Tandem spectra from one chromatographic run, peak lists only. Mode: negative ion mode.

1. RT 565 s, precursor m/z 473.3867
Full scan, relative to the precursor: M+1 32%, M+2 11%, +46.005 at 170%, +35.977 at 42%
457.3420=190 473.3854=999

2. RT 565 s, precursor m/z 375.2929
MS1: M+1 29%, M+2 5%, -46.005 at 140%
281.2455=999

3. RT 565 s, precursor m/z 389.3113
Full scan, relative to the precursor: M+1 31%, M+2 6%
329.2855=999 329.2960=707

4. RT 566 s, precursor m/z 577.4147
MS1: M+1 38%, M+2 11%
126.9041=132 227.2031=481 349.2076=481 577.4169=999

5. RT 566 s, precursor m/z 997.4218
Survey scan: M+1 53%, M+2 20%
126.9058=76 869.5015=69 997.4227=999

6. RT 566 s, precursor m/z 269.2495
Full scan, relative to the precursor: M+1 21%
269.2498=999

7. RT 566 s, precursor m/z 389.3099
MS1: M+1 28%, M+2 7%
329.2912=999

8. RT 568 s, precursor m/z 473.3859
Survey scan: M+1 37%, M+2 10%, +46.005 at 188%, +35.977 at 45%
473.3882=999

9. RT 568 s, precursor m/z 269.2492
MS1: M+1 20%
269.2066=42 269.2488=999

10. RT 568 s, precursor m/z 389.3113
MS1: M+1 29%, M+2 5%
389.3110=999

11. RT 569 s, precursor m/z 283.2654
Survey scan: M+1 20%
282.2528=257 283.2657=999

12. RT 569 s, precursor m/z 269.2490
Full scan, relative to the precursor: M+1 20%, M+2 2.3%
269.2496=999

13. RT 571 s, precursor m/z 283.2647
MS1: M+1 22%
283.2649=999

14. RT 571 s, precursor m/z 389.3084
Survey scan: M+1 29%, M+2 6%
330.2904=999

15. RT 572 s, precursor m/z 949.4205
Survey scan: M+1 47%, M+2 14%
126.9057=153 821.4979=53 822.4868=45 949.4177=999

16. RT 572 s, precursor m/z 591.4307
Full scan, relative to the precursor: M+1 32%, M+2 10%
241.2196=236 242.2231=109 257.2136=341 349.2060=170 533.3506=69 591.4277=999

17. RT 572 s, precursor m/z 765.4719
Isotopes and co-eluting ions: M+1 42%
253.2166=132 301.2218=55 529.2567=116 530.2625=72 717.5696=52 765.4794=999

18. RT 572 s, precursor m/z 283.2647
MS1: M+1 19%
283.2651=999

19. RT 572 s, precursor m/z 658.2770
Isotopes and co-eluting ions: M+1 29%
126.9036=999

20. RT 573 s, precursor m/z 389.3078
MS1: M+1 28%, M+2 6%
329.2869=999

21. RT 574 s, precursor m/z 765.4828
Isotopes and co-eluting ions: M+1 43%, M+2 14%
225.0076=7 765.4824=999

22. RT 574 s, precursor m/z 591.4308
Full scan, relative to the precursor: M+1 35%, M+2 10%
241.2175=473 349.2049=290 350.2094=99 533.3481=111 591.4330=999

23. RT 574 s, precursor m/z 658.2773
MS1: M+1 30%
284.2584=999

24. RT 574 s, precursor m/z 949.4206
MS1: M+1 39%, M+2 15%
126.9036=120 821.4956=103 821.5167=105 949.4183=999

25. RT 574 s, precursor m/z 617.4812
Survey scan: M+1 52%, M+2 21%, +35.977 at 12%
363.1852=999 364.1900=260 531.3758=674 532.3730=187 601.4528=418 617.4833=349

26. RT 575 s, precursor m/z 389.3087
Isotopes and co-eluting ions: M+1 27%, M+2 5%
329.2862=999

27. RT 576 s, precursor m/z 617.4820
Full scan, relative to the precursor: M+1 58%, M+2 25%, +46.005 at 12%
363.1844=999 364.1889=228 365.1830=354 531.3690=657 532.3776=325 601.4509=559 602.4515=451 603.4556=234 617.4809=251

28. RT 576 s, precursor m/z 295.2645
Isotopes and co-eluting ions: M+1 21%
295.2642=999

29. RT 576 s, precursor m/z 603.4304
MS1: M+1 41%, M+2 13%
126.9050=614 253.2174=375 349.2052=352 603.4308=999

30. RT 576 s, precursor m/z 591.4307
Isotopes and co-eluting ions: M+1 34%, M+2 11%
161.0997=186 241.2174=328 257.2141=161 349.2083=249 468.2367=129 533.3574=142 591.4301=999

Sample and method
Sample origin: Asparagopsis taxiformis
Instrument: Bruker timsTOF
Preparation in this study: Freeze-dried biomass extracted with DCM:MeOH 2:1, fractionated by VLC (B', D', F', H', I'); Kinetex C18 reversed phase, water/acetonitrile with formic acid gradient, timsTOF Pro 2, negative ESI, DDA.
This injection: material: gametophyte thalli; time: Winter; sampling year: 2021; temp: 20; fractiontype: I'
Study: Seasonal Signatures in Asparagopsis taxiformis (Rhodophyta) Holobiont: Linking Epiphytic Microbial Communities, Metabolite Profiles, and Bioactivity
